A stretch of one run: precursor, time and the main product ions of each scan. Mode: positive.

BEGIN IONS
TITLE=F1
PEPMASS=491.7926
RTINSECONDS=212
87.0427 175
89.0609 361
133.0838 999
161.1196 80
175.0953 247
177.1111 640
217.0995 158
232.1290 150
233.0832 115
254.1395 182
283.1808 176
287.1589 95
289.1366 100
347.2216 95
350.1964 95
439.2427 169
482.2479 100
483.7780 100
END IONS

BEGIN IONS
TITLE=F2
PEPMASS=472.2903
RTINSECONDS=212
89.0602 232
90.0652 151
91.0730 97
133.0861 999
134.0877 164
161.1158 102
164.1029 118
177.1102 622
188.1019 94
191.1046 139
195.1241 185
220.1156 110
221.1380 193
222.1353 102
265.1594 97
283.1724 146
441.2834 97
470.2903 120
END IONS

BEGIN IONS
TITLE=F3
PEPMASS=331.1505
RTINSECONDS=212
116.0697 359
151.0730 800
163.0765 373
190.0908 451
192.0972 335
221.0595 364
228.1138 475
229.0838 267
235.0802 519
255.1032 475
256.1151 281
281.1235 306
285.1054 475
286.1161 306
287.1356 601
313.1432 999
313.2203 301
331.1515 659
END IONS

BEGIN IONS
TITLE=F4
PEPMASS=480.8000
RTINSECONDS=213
89.0594 450
133.0844 999
134.0891 75
137.0638 70
177.1118 471
178.1211 58
199.0934 61
221.1360 213
232.1310 66
239.1456 99
265.1648 92
266.1708 56
283.1768 103
309.1933 66
327.1967 71
371.2234 80
397.2506 70
472.2836 95
END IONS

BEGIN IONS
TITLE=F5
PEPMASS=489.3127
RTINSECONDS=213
89.0605 305
117.0885 156
133.0845 999
175.0946 168
177.1119 471
210.1199 137
221.1390 305
243.1462 160
247.1214 158
282.1042 154
298.1665 221
311.1133 149
381.1230 139
451.2984 127
473.1278 143
480.7989 197
483.7802 143
489.3198 135
END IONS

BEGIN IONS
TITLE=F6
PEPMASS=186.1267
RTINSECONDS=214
127.1414 33
128.0888 74
145.1057 88
161.9709 86
163.1135 999
164.1211 116
167.1013 70
169.1212 97
179.9583 127
181.1216 160
186.1296 420
END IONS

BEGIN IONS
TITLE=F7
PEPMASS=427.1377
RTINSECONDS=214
123.1170 66
184.0976 64
190.0878 98
223.0852 76
233.0633 69
249.0883 63
254.0759 87
255.0973 63
291.0470 71
295.0901 66
295.1154 111
369.2215 63
395.2699 76
409.2079 80
425.2064 87
425.2584 66
425.2882 106
427.1367 999
END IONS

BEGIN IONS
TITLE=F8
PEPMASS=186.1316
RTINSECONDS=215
89.0412 141
99.0587 109
107.0480 69
125.0599 97
127.0949 82
134.0113 57
163.0025 126
163.1153 999
169.0827 82
170.1233 109
181.1241 172
186.1339 297
END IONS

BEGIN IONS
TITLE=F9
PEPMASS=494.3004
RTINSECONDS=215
87.0422 88
89.0586 430
133.0861 999
134.0917 239
175.0948 78
177.1113 408
178.1130 83
199.1242 50
221.1362 288
235.0947 54
239.1477 109
267.1745 58
283.1744 63
328.2036 72
406.2509 53
415.2519 94
474.2710 58
494.2979 78
END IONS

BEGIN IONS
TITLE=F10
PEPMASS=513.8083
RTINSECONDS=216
89.0606 905
124.0798 358
133.0863 509
165.0908 283
177.1116 999
186.0077 278
205.0738 269
205.1180 288
211.1664 250
219.1170 377
221.1361 438
235.0812 429
247.1311 434
296.1981 278
475.2800 283
478.3285 259
504.8203 254
511.2536 273
END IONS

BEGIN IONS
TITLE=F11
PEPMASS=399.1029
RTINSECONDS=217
80.9523 73
89.1050 63
109.0684 109
157.0937 91
178.1106 104
201.0496 87
221.1211 79
223.0910 72
225.0876 71
227.1424 68
239.1167 73
275.0434 76
284.0948 68
363.1125 73
365.2312 71
371.1145 100
397.2161 112
399.1079 999
END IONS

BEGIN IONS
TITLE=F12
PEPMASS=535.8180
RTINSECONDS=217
89.0613 292
113.0632 118
117.0861 83
133.0846 999
144.0803 72
161.0165 83
177.1105 692
189.0950 84
221.1408 225
232.1309 87
251.0727 87
283.1657 113
450.0756 83
516.8132 81
520.1913 98
524.8354 82
527.3024 332
527.7986 159
END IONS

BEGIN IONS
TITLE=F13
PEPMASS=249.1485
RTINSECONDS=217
115.0752 104
227.0152 155
249.1459 999
END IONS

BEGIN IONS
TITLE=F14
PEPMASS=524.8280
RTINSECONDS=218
124.0777 66
132.0680 65
133.0853 526
134.0894 161
166.0906 66
177.1126 280
178.1165 88
181.0489 999
182.0545 129
221.1400 88
239.1489 56
243.1246 62
265.1609 52
299.0932 71
343.0987 198
353.2172 118
371.2292 71
523.2946 70
END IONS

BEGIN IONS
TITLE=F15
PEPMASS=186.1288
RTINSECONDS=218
116.9741 64
121.1054 37
123.0756 51
135.0106 42
135.0804 51
139.1077 61
144.0022 62
145.1052 112
163.1137 999
163.1680 83
164.1102 122
181.1263 126
182.1272 38
186.1304 444
END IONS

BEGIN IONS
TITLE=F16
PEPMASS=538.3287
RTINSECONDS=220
89.0593 296
117.0931 98
131.0664 118
133.0855 924
134.0861 95
167.0768 84
175.0923 116
177.1119 999
178.1203 101
199.1254 126
221.1362 337
239.1539 124
265.1710 96
327.1997 95
353.2219 87
371.2269 96
397.2504 97
535.2792 86
END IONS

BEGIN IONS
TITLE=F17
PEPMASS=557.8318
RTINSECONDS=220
89.0602 315
133.0861 999
134.0938 97
143.1043 92
175.0919 111
177.1127 180
221.1382 275
232.1319 101
233.0780 137
255.0171 103
265.1615 142
283.1703 137
375.1987 90
464.2610 94
479.2437 96
549.3390 90
550.3176 100
557.8356 122
END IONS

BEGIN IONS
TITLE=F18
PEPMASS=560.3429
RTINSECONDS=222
89.0595 362
113.0600 105
117.0906 83
131.0692 82
133.0856 999
164.1047 79
175.0963 123
177.1122 491
199.1196 67
221.1421 201
239.1491 67
243.1611 91
265.1607 84
283.1782 103
327.1985 101
353.2162 96
415.2628 101
459.2795 59
END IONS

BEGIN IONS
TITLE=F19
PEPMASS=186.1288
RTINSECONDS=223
93.0295 84
109.0651 114
127.0949 70
163.1151 999
164.1155 198
167.0722 79
181.1228 185
182.1322 105
186.1298 490
END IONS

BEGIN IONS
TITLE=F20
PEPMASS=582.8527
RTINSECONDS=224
89.0591 407
131.0640 160
133.0848 576
134.0921 129
175.0967 127
177.1095 999
178.1143 211
221.1367 206
223.1564 122
239.1393 171
265.1643 187
283.1730 180
287.1785 117
309.1903 142
353.2244 182
357.1219 140
371.2262 190
398.2386 130
END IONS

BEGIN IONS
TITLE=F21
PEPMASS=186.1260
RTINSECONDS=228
75.0224 53
107.0525 52
123.1174 41
127.0879 40
145.1057 120
156.9684 41
161.0909 38
163.1122 999
164.1145 58
169.0149 39
170.1512 35
181.1241 126
182.1287 41
END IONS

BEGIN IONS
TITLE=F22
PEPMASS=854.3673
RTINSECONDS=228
167.0664 374
173.0618 222
205.0836 809
206.0862 322
235.0957 423
247.0872 302
265.1097 999
323.1280 190
330.1073 184
343.1057 294
383.1537 268
401.1604 308
419.1717 210
436.2014 207
441.1485 527
657.3404 196
808.0064 187
810.0452 199
END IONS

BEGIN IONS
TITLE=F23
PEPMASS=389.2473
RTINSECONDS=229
145.0623 61
149.0261 64
151.0374 43
163.0827 41
167.0689 69
174.1002 70
176.0814 53
185.0627 53
186.0845 49
193.1253 70
229.0677 45
235.1134 60
239.0590 55
275.1229 62
300.1102 40
358.1460 56
369.2298 39
389.2511 999
END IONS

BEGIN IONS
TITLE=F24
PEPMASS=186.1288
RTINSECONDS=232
79.0213 64
85.0274 80
102.9737 100
127.0935 201
144.0882 69
145.1067 217
163.1156 999
164.1148 88
167.0709 56
167.1070 85
181.1233 203
182.1231 70
186.1284 650
END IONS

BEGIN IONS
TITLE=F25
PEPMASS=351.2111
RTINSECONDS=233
97.0708 32
157.0000 22
167.0645 19
185.0811 23
195.1049 18
203.0931 26
226.0634 21
236.1434 30
251.1605 23
261.1658 18
277.1727 20
283.1450 18
295.0837 19
333.1944 41
335.3224 20
335.9800 25
349.1992 205
351.2135 999
END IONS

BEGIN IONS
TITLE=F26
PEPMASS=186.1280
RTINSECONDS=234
79.0225 58
83.0494 54
89.0417 67
93.0347 33
95.0206 54
99.0609 85
107.0875 43
127.0928 172
131.0020 48
145.1020 64
147.9875 53
151.1067 36
163.1151 999
163.9432 36
164.1158 62
177.0116 45
181.1277 256
186.1310 567
END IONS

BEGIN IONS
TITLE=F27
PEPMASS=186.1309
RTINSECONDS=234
87.0277 53
89.0418 59
93.0359 57
98.0485 54
109.0654 42
144.0900 42
146.1020 87
151.1082 53
163.1147 999
164.1124 123
169.1034 49
181.1249 335
186.1291 728
END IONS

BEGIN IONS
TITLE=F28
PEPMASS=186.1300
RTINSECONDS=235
79.0223 49
127.0963 55
145.1055 304
146.9636 50
153.0998 34
163.1161 999
164.1131 68
168.1027 39
173.0327 33
176.0235 54
181.1277 369
182.1254 85
186.1303 853
END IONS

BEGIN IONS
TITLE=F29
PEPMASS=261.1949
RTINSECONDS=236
146.1103 101
175.0768 79
190.1701 37
198.0961 209
220.1045 41
243.1913 75
253.0566 120
261.1957 999
END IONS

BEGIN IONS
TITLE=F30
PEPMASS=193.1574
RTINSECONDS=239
91.0554 308
99.9897 364
133.0621 229
135.1161 523
136.1273 61
161.0592 210
162.0684 313
175.1468 765
176.1533 219
193.1562 999
END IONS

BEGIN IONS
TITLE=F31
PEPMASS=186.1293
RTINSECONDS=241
75.0290 34
79.0189 42
89.0402 45
95.0506 52
107.0507 77
127.0895 68
140.0790 36
145.1022 111
146.1002 61
151.0700 37
154.0690 51
158.1007 46
163.1150 999
164.1171 40
165.1076 52
181.1270 254
182.1310 64
186.1298 946
END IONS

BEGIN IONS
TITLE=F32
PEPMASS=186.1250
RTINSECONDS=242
79.0217 61
97.0469 33
99.0637 33
101.9821 32
107.0562 33
114.0338 46
114.9524 57
121.0679 34
127.0918 142
145.1017 118
163.1140 999
163.9424 34
164.1183 109
165.1114 48
167.0668 45
167.1368 32
168.1264 45
181.1251 241
END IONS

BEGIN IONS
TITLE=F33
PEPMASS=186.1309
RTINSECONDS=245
117.0753 39
127.0955 75
128.0921 35
145.1060 59
146.1027 66
163.0665 40
163.1137 999
164.1143 63
181.1225 271
182.1311 46
186.1299 523
END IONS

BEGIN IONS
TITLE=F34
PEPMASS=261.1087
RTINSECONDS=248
153.1257 149
216.9956 78
254.1158 122
261.1067 999
END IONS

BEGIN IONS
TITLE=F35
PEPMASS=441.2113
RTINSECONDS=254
89.0613 71
127.0719 68
133.0874 81
151.0730 63
157.0786 58
173.1342 64
177.1155 136
189.1060 94
191.0791 58
235.0990 59
253.0915 51
275.0384 89
283.1800 84
343.0314 71
359.1425 81
372.2304 53
400.2691 71
441.2062 999
END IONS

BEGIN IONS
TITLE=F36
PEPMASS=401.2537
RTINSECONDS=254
89.0731 48
130.0415 49
161.0953 45
170.0882 66
181.0847 59
216.1775 60
217.1471 88
241.2180 73
273.1913 82
274.1966 68
326.0387 43
339.1566 48
364.2514 47
383.2413 91
385.2228 64
387.1437 48
399.1071 52
401.2530 999
END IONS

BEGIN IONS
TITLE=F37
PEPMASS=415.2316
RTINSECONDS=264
117.0853 142
125.0966 168
163.0748 109
171.0984 227
181.0447 92
227.1299 102
246.1496 128
263.0879 85
295.1928 154
302.0959 97
309.1149 132
331.2234 87
362.2523 113
396.9121 80
413.0707 76
413.2667 182
413.3424 142
415.2362 999
END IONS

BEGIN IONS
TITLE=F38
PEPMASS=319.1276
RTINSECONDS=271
153.0900 110
243.1139 101
244.0588 47
246.1740 96
259.0954 164
283.1479 44
302.0800 104
309.0340 112
317.1930 110
319.1259 999
END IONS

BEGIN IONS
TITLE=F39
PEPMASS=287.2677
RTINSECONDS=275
137.0986 85
139.1100 99
141.0871 80
147.0719 140
177.1363 119
179.1063 163
211.1479 131
214.1029 154
226.2144 482
253.2154 124
257.2445 108
268.2392 78
269.1046 140
269.1536 106
270.2400 198
271.1907 62
278.0442 124
287.2718 999
END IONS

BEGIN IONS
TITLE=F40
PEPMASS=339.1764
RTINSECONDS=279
95.0496 160
187.0211 33
240.0959 196
284.2101 103
294.0094 100
320.9014 103
337.1922 165
339.1774 999
END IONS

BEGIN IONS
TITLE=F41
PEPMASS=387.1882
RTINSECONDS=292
81.0349 32
85.0298 34
93.0707 83
102.0481 45
105.0686 999
106.0745 200
113.0588 32
121.0643 315
127.0401 37
147.0687 60
148.0651 30
199.1251 46
218.9061 51
245.0380 39
268.1275 44
279.0678 32
284.2542 32
291.2806 36
END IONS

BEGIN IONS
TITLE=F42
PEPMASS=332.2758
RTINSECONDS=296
132.1060 149
150.1154 189
164.0788 136
167.0701 136
168.0737 463
181.0851 182
209.1925 215
227.1951 357
228.2038 387
229.0142 222
237.0941 172
268.2557 119
273.0984 132
273.1570 155
294.2112 202
298.2761 126
330.2216 251
332.2793 999
END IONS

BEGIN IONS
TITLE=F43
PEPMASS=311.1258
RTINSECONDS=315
95.0841 137
97.1004 184
125.0947 182
151.1467 102
165.0935 127
165.1250 172
173.1161 162
177.1315 142
199.1210 125
227.0654 102
266.1405 169
273.1910 97
277.2253 107
291.1952 177
292.1943 234
295.2009 100
307.2233 112
311.1252 999
END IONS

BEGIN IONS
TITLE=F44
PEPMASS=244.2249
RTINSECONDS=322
97.0660 115
123.1229 98
167.0674 96
184.1812 104
187.1473 175
226.2060 90
227.2048 90
228.2000 104
244.2225 999
END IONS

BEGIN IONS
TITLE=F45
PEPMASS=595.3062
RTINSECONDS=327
133.0813 88
167.0683 68
177.1086 123
205.0772 80
209.1186 67
227.1249 124
277.1006 92
311.1212 187
337.2798 217
347.9989 72
396.1973 105
420.0807 72
422.2094 75
507.3635 88
577.3890 68
593.3367 91
593.3736 87
595.3092 999
END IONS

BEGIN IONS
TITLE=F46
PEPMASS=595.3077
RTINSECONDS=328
109.1044 59
177.1148 48
199.1069 46
211.0894 52
245.1384 50
287.1646 78
288.1575 46
297.1273 57
311.1271 258
337.2667 79
385.2246 57
407.2022 96
409.2092 53
415.2166 76
547.1544 63
575.2874 46
593.3109 66
595.3121 999
END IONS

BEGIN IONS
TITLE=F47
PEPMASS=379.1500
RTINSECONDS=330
99.0857 42
101.0209 56
108.0890 50
109.0609 57
123.0033 46
143.1043 61
149.1006 78
181.0451 42
191.0347 64
227.1276 37
249.0856 36
253.1907 42
291.0578 45
319.1931 42
326.2475 40
343.1808 55
361.2348 59
379.1517 999
END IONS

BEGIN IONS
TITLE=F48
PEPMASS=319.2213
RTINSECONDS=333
95.0806 463
109.1003 736
160.8125 599
161.1281 463
168.0743 799
171.0790 547
173.1291 663
179.1332 484
207.1747 494
241.1876 505
249.0738 568
263.0780 768
278.1863 610
299.2503 673
300.2527 578
301.1838 589
301.2142 494
317.2170 999
END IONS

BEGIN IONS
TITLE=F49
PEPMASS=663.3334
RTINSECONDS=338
113.1362 48
117.0871 50
189.0453 44
195.0990 55
195.1258 45
207.1316 56
212.0976 47
247.1002 42
249.1080 222
369.1257 49
373.2236 46
379.1425 64
385.2159 47
421.2254 49
475.2314 127
479.2094 50
584.3895 46
663.3335 999
END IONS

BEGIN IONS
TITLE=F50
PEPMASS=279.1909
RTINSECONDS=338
82.9425 147
133.0956 155
141.1285 135
160.1177 145
161.1401 132
166.0613 155
181.1636 222
220.9338 135
255.9932 72
279.1946 999
END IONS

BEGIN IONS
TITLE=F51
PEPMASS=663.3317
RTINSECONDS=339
159.1169 60
164.1047 67
199.1130 79
209.0526 80
211.0933 59
231.1435 66
249.1075 271
255.2057 82
333.1732 56
335.2172 85
421.2140 80
424.1646 70
438.2997 55
475.2340 113
599.3622 59
600.0326 55
661.3771 115
663.3323 999
END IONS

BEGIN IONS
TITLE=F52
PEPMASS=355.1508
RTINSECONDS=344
95.0144 235
114.0816 171
117.0681 169
141.1101 114
211.0961 141
223.1320 132
255.2233 232
277.1075 105
279.2346 111
285.1389 102
313.1791 563
325.1980 141
331.1915 352
331.3067 187
335.2251 99
353.1870 153
353.2289 132
355.1530 999
END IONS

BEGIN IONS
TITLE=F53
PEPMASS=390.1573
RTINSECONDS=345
99.1167 175
106.0718 170
149.0237 118
187.0722 138
220.9730 205
241.1373 140
253.2066 208
261.1788 213
269.2419 130
287.1898 300
317.2097 108
349.1281 235
355.2603 100
356.2538 145
367.1436 999
385.1502 265
388.2254 110
388.3351 203
END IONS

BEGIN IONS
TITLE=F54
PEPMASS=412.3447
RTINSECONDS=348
103.0771 62
107.0825 23
109.0310 33
114.0889 35
127.0783 23
132.1024 109
133.1094 37
200.1691 27
220.9481 28
225.1813 28
252.1425 32
253.2340 39
307.2637 63
308.2612 25
308.2852 35
366.2984 25
410.2585 25
412.3415 999
END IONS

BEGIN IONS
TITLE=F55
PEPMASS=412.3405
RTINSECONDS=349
110.1041 48
132.1013 189
175.1411 39
209.1519 48
229.0392 39
229.1240 38
295.2290 30
307.2590 95
307.2914 57
308.2619 71
330.1861 28
331.2225 37
337.1943 51
341.2457 45
345.2096 44
376.2105 37
412.3432 999
END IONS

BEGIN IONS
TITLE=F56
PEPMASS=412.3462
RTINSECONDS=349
102.0707 65
114.0894 92
132.1059 104
133.0666 48
142.9407 64
237.0681 61
275.1473 42
281.2477 44
295.2250 41
307.2539 266
320.2523 57
353.1898 51
355.2938 61
357.1611 50
371.1594 29
377.0395 42
410.1858 47
412.3417 999
END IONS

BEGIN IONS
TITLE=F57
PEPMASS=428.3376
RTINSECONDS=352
113.0576 159
240.1426 146
250.1145 232
275.2109 133
299.1496 196
300.9282 83
307.2610 999
308.2636 352
323.2491 216
326.3065 90
336.2812 70
367.2013 159
368.2878 103
425.2614 149
425.3357 123
426.2890 222
426.3589 173
428.3422 773
END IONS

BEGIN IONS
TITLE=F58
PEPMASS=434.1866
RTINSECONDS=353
127.0773 105
185.1004 134
199.1224 115
211.0597 98
225.1535 203
243.1545 105
261.1725 308
265.1405 120
287.1864 371
292.1597 154
331.2151 408
331.2648 132
332.2169 181
355.2225 100
411.1694 999
413.1634 95
415.2248 120
431.2611 127
END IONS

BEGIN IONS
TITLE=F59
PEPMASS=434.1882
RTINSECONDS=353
107.0608 152
224.9778 158
243.1629 293
244.1683 208
246.9822 160
261.1720 338
263.1373 196
269.1779 183
287.1832 241
297.2339 199
309.1977 194
331.2153 875
349.2188 310
377.1949 191
393.1680 739
411.1720 999
413.1652 163
430.1820 219
END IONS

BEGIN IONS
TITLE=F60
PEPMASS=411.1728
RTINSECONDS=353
95.0811 210
103.0632 268
107.0704 370
113.0927 263
123.0800 414
145.1051 361
190.0097 283
193.1617 244
241.1680 288
307.2641 195
313.2055 331
321.2646 195
335.2625 327
370.1695 375
393.1576 200
394.1671 210
409.3199 273
411.1753 999
END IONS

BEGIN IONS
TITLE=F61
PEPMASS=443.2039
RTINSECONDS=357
89.0608 30
125.0897 31
128.0758 20
133.0876 36
142.9362 27
195.1192 21
202.1188 58
258.2321 26
273.1873 20
323.2687 20
333.0577 26
339.2458 29
363.3063 86
367.2725 20
405.2855 31
411.1879 26
441.2986 44
443.2050 999
END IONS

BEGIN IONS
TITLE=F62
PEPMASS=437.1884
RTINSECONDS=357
223.1451 107
225.1519 243
241.1566 131
243.1660 375
261.1728 165
269.1894 130
283.1679 110
287.1866 209
331.2142 167
332.2591 109
341.2675 999
342.2736 251
357.2412 245
375.2343 209
398.0149 110
421.2182 329
422.2215 148
437.1906 851
END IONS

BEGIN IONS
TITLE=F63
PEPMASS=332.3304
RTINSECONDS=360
119.0869 397
120.0902 146
152.9942 68
172.9477 41
175.1530 76
190.9811 65
212.2359 187
227.0690 80
235.0934 36
244.1008 67
254.2267 122
271.1979 75
271.2250 117
313.0398 57
332.3279 999
END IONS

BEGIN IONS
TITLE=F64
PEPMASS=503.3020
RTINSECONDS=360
93.0668 121
112.0891 119
113.1376 127
177.1108 155
180.9483 110
181.9845 106
195.1209 260
206.1914 110
215.1435 245
225.1437 121
227.1282 106
363.2754 235
363.3100 999
407.3416 322
424.3636 322
425.3216 167
483.3604 148
485.3583 112
END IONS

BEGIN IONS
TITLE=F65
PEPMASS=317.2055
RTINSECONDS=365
245.2274 103
263.2623 84
265.0375 72
299.0836 109
317.2048 999
END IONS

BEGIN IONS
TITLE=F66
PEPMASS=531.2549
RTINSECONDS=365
81.0678 79
89.0571 48
179.1048 45
239.0837 46
244.2115 67
261.2124 48
284.1893 46
391.0343 44
392.2190 45
393.2128 41
404.2318 42
412.3098 45
448.2899 55
451.3466 43
471.3330 40
475.3653 45
513.3942 40
531.2603 999
END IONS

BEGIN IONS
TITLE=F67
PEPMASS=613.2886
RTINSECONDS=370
117.0870 55
133.0828 78
178.1105 56
189.0472 106
207.0600 56
233.0684 223
245.1243 64
277.0963 170
303.1172 88
331.2127 83
393.2050 56
401.2661 108
445.2838 53
473.3416 56
517.3715 128
518.3835 108
533.3439 194
613.2902 999
END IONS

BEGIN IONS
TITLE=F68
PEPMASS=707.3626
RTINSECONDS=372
90.0594 19
149.0186 12
163.1112 12
177.1096 13
177.1274 13
239.0850 22
257.2568 13
321.1260 13
337.2090 16
341.2106 18
525.3127 13
529.3138 11
539.4169 11
587.4156 125
588.4141 33
605.4324 31
607.4298 33
707.3639 999
END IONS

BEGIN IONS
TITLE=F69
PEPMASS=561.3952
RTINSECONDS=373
95.0819 89
189.1709 103
207.1740 76
213.1531 56
228.1290 53
237.1606 82
239.1495 65
274.0747 58
307.1733 51
338.2083 43
350.2249 62
419.2287 57
445.2551 41
475.2942 51
525.2930 48
541.3756 65
559.3615 136
561.3967 999
END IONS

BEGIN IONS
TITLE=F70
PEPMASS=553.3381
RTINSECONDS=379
89.0574 132
133.0825 222
176.0976 114
177.1127 191
227.1861 196
245.1338 98
271.1719 104
286.1409 122
303.1492 98
309.1858 116
323.1602 129
347.1803 96
393.2386 93
465.2678 103
550.3463 137
551.3601 209
551.4412 119
553.3403 999
END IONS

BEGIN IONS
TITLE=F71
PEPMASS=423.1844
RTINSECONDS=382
89.0606 729
110.1027 576
165.1028 623
165.1616 494
169.1050 940
189.0060 564
239.1547 470
259.0936 376
263.2353 223
269.1291 611
301.1405 494
322.3193 999
347.2556 505
351.1770 270
371.2022 352
404.2848 752
405.2926 282
421.2705 787
END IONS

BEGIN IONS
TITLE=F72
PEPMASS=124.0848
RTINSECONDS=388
123.0918 273
124.0367 172
124.0873 999
END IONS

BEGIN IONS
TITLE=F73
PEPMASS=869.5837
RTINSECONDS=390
194.0855 53
219.0203 44
249.1491 52
283.2654 41
325.2330 230
333.2040 49
337.3026 49
353.2137 40
381.2303 41
383.1807 49
517.0634 38
539.3925 50
568.3221 48
575.3615 53
833.4592 51
853.5405 43
865.6455 49
869.5810 999
END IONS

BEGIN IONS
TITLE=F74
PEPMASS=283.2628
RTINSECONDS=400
98.9785 261
115.0730 208
181.1612 205
246.2362 120
283.2656 999
END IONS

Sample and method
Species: Homo sapiens
MS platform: maXis
Preparation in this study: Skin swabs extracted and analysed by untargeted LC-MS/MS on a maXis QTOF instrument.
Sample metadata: clinical group: healthy; material: skin swab
Title: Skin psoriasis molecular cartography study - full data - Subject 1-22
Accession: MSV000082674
